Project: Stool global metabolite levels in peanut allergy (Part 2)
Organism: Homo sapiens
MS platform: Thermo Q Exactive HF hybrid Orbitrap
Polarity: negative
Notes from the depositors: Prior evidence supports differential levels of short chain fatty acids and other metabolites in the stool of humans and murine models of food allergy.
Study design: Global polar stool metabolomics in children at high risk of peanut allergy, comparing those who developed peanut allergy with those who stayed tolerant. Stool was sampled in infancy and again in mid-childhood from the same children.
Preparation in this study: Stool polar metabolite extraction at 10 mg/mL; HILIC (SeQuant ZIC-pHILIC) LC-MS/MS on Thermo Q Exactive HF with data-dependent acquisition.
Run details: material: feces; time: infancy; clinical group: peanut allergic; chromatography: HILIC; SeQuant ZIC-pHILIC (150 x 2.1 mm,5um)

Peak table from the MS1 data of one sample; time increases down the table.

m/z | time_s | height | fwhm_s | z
161.081 | 390 | 5.7e4 | 15 | -
214.072 | 390 | 5.5e4 | 13 | -
144.074 | 390 | 5.4e4 | 14 | -
134.074 | 390 | 5.3e4 | 11 | -
325.114 | 390 | 5.1e4 | 14 | -
197.042 | 390 | 5.0e4 | 11 | -
256.083 | 390 | 4.7e4 | 9 | -
341.088 | 390 | 4.1e4 | 18 | -
317.051 | 391 | 2.4e5 | 18 | 1
252.088 | 391 | 2.1e5 | 19 | 1
130.087 | 391 | 9.4e4 | 19 | -
235.082 | 391 | 9.2e4 | 27 | -
96.969 | 391 | 9.2e4 | 24 | -
135.031 | 391 | 8.3e4 | 9 | -
151.039 | 391 | 7.5e4 | 15 | -
120.995 | 391 | 7.3e4 | 14 | -
165.041 | 391 | 7.3e4 | 6 | -
133.559 | 391 | 4.4e4 | 27 | -
287.078 | 391 | 4.3e4 | 7 | -
154.014 | 391 | 4.3e4 | 9 | -
359.098 | 391 | 4.2e4 | 6 | -
271.046 | 391 | 4.1e4 | 17 | -
82.953 | 393 | 2.0e5 | 11 | -
88.039 | 393 | 1.3e5 | 26 | -
131.071 | 393 | 1.2e5 | 17 | -
141.055 | 393 | 9.7e4 | 13 | -
316.105 | 393 | 7.3e4 | 12 | -
95.979 | 393 | 6.8e4 | 11 | -
316.142 | 393 | 5.7e4 | 9 | 2
339.130 | 393 | 5.3e4 | 18 | -
227.128 | 393 | 5.0e4 | 26 | -
228.033 | 393 | 4.9e4 | 17 | -
169.050 | 393 | 4.7e4 | 27 | -
345.178 | 393 | 4.5e4 | 27 | -
301.057 | 393 | 4.4e4 | 8 | -
99.044 | 393 | 4.2e4 | 13 | -
375.108 | 394 | 2.7e5 | 30 | 1
251.078 | 394 | 2.3e5 | 17 | -
306.131 | 394 | 1.7e5 | 18 | -
210.126 | 394 | 1.0e5 | 23 | -
240.088 | 394 | 8.5e4 | 16 | -
319.013 | 394 | 7.8e4 | 16 | -
142.050 | 394 | 7.5e4 | 16 | -
113.024 | 394 | 7.5e4 | 23 | -
119.034 | 394 | 7.4e4 | 14 | -
115.039 | 394 | 6.9e4 | 9 | -
171.066 | 394 | 6.1e4 | 19 | -
122.024 | 394 | 5.3e4 | 30 | -
117.018 | 394 | 4.7e4 | 26 | -
72.992 | 394 | 4.2e4 | 14 | -
147.034 | 394 | 4.1e4 | 12 | -
274.141 | 394 | 4.1e4 | 13 | -
223.064 | 396 | 1.8e5 | 23 | -
391.034 | 396 | 1.8e5 | 20 | -
187.050 | 396 | 1.7e5 | 22 | 2
275.077 | 396 | 1.5e5 | 86 | -
568.349 | 396 | 1.3e5 | 24 | 1
96.969 | 396 | 9.4e4 | 46 | -
84.950 | 396 | 7.1e4 | 14 | -
257.049 | 396 | 6.0e4 | 16 | -
180.473 | 396 | 6.0e4 | 17 | -
181.630 | 396 | 5.9e4 | 13 | -
198.040 | 396 | 5.5e4 | 19 | -
305.088 | 396 | 5.5e4 | 41 | -
143.572 | 396 | 5.4e4 | 25 | -
174.985 | 396 | 5.1e4 | 16 | -
268.046 | 396 | 4.7e4 | 17 | -
229.098 | 396 | 4.6e4 | 22 | -
163.040 | 397 | 2.5e5 | 14 | -
135.044 | 397 | 2.3e5 | 20 | 1
203.032 | 397 | 1.9e5 | 19 | -
190.017 | 397 | 1.2e5 | 18 | -
363.108 | 397 | 1.0e5 | 11 | 1
93.000 | 397 | 9.7e4 | 16 | -
123.901 | 397 | 7.2e4 | 18 | -
283.671 | 397 | 5.6e4 | 12 | -
134.037 | 397 | 4.8e4 | 14 | -
237.072 | 397 | 4.5e4 | 6 | -
113.035 | 398 | 1.0e5 | 22 | -
120.996 | 398 | 7.7e4 | 18 | -
306.632 | 398 | 5.5e4 | 26 | -
207.102 | 398 | 4.4e4 | 19 | -
176.057 | 398 | 4.3e4 | 13 | -
385.090 | 398 | 4.3e4 | 12 | -
243.149 | 400 | 1.1e5 | 28 | 2
238.072 | 400 | 9.0e4 | 22 | -
301.035 | 400 | 5.6e4 | 14 | -
92.021 | 400 | 5.5e4 | 10 | -
129.055 | 400 | 5.1e4 | 15 | -
221.029 | 400 | 4.2e4 | 5 | -
510.089 | 400 | 4.1e4 | 20 | -
166.957 | 400 | 4.1e4 | 16 | -
175.061 | 401 | 2.7e5 | 22 | -
143.107 | 401 | 1.3e5 | 45 | -
115.076 | 401 | 1.2e5 | 22 | -
223.043 | 401 | 1.1e5 | 15 | -
367.013 | 401 | 1.1e5 | 13 | -
88.039 | 401 | 1.0e5 | 10 | -
134.053 | 401 | 9.4e4 | 15 | -
93.000 | 401 | 7.5e4 | 20 | -
151.039 | 401 | 6.9e4 | 7 | -
188.075 | 401 | 5.5e4 | 22 | -
220.061 | 401 | 5.2e4 | 19 | -
369.130 | 401 | 4.6e4 | 9 | -
477.105 | 401 | 4.4e4 | 9 | -
281.114 | 401 | 4.3e4 | 16 | -
329.088 | 402 | 1.9e5 | 19 | -
196.028 | 402 | 1.3e5 | 18 | -
130.087 | 402 | 8.5e4 | 9 | -
131.034 | 402 | 7.6e4 | 41 | -
114.935 | 402 | 6.1e4 | 21 | -
208.054 | 402 | 6.0e4 | 21 | -
119.034 | 402 | 6.0e4 | 10 | -
106.040 | 402 | 5.1e4 | 6 | -
233.155 | 402 | 4.7e4 | 37 | -
176.071 | 402 | 4.2e4 | 101 | -
236.056 | 402 | 4.1e4 | 12 | -
305.051 | 403 | 8.3e4 | 40 | -
125.024 | 405 | 2.5e5 | 18 | -
268.127 | 405 | 6.4e4 | 38 | -
117.019 | 405 | 5.6e4 | 29 | -
95.979 | 405 | 5.2e4 | 22 | -
292.140 | 405 | 4.9e4 | 33 | -
181.093 | 406 | 1.5e5 | 9 | -
425.120 | 406 | 7.7e4 | 11 | -
389.109 | 406 | 6.2e4 | 22 | -
237.061 | 406 | 6.0e4 | 40 | -
155.034 | 406 | 5.4e4 | 23 | -
137.024 | 406 | 5.0e4 | 29 | -
210.025 | 406 | 4.9e4 | 22 | -
189.076 | 406 | 4.9e4 | 15 | -
199.061 | 406 | 4.2e4 | 24 | -
167.034 | 407 | 2.1e5 | 21 | -
141.066 | 407 | 1.2e5 | 15 | -
347.098 | 407 | 6.9e4 | 34 | -
113.024 | 407 | 6.5e4 | 41 | -
220.039 | 407 | 6.0e4 | 26 | -
141.055 | 407 | 5.8e4 | 21 | -
142.050 | 407 | 5.4e4 | 23 | -
184.061 | 407 | 5.3e4 | 19 | -
93.018 | 407 | 4.4e4 | 23 | -
195.066 | 407 | 4.1e4 | 24 | -
339.072 | 409 | 1.4e5 | 43 | -
332.099 | 409 | 6.8e4 | 23 | -
441.086 | 409 | 4.4e4 | 18 | -
104.042 | 409 | 4.2e4 | 26 | -
243.062 | 410 | 2.7e5 | 18 | 1
130.087 | 410 | 1.0e5 | 25 | -
206.049 | 410 | 1.0e5 | 23 | -
288.153 | 410 | 6.7e4 | 32 | -
251.056 | 410 | 5.4e4 | 35 | -
155.034 | 410 | 5.0e4 | 20 | -
245.093 | 410 | 4.9e4 | 19 | -
110.035 | 410 | 4.4e4 | 12 | -
171.138 | 412 | 5.0e4 | 25 | -
114.936 | 412 | 4.6e4 | 11 | -
371.098 | 413 | 9.0e4 | 27 | -
116.034 | 413 | 8.7e4 | 6 | -
249.007 | 413 | 8.4e4 | 18 | -
306.058 | 413 | 7.9e4 | 18 | -
166.957 | 413 | 5.9e4 | 32 | -
304.151 | 413 | 5.5e4 | 34 | -
103.998 | 413 | 4.6e4 | 25 | -
301.093 | 413 | 4.2e4 | 36 | -
317.070 | 413 | 4.1e4 | 33 | -
188.056 | 415 | 6.6e4 | 11 | -
301.140 | 415 | 4.5e4 | 22 | -
359.062 | 415 | 4.5e4 | 18 | -
103.058 | 415 | 4.1e4 | 16 | -
115.076 | 416 | 1.0e5 | 17 | -
404.131 | 416 | 7.5e4 | 14 | -
98.024 | 417 | 8.3e4 | 22 | -
164.035 | 417 | 7.3e4 | 21 | -
217.071 | 419 | 1.1e5 | 48 | -
324.023 | 419 | 8.4e4 | 24 | -
116.071 | 420 | 1.2e5 | 41 | -
101.060 | 420 | 1.0e5 | 68 | -
130.050 | 420 | 9.0e4 | 12 | -
164.033 | 420 | 5.2e4 | 21 | -
147.044 | 420 | 4.1e4 | 11 | -
245.077 | 421 | 1.1e5 | 18 | -
164.034 | 421 | 9.6e4 | 19 | -
270.047 | 421 | 5.8e4 | 19 | -
216.051 | 421 | 5.4e4 | 37 | -
265.093 | 421 | 4.7e4 | 28 | -
204.033 | 423 | 1.0e5 | 22 | -
289.140 | 423 | 9.0e4 | 24 | -
228.051 | 423 | 7.6e4 | 24 | -
156.066 | 423 | 7.3e4 | 44 | -
201.076 | 423 | 6.9e4 | 24 | -
74.024 | 423 | 6.5e4 | 14 | -
123.901 | 423 | 6.5e4 | 17 | -
184.061 | 423 | 6.4e4 | 36 | -
282.098 | 423 | 5.9e4 | 27 | -
248.114 | 423 | 5.7e4 | 21 | -
169.014 | 423 | 5.4e4 | 45 | -
129.055 | 423 | 4.9e4 | 17 | -
135.045 | 423 | 4.9e4 | 13 | -
340.088 | 423 | 4.8e4 | 18 | -
368.120 | 423 | 4.7e4 | 19 | -
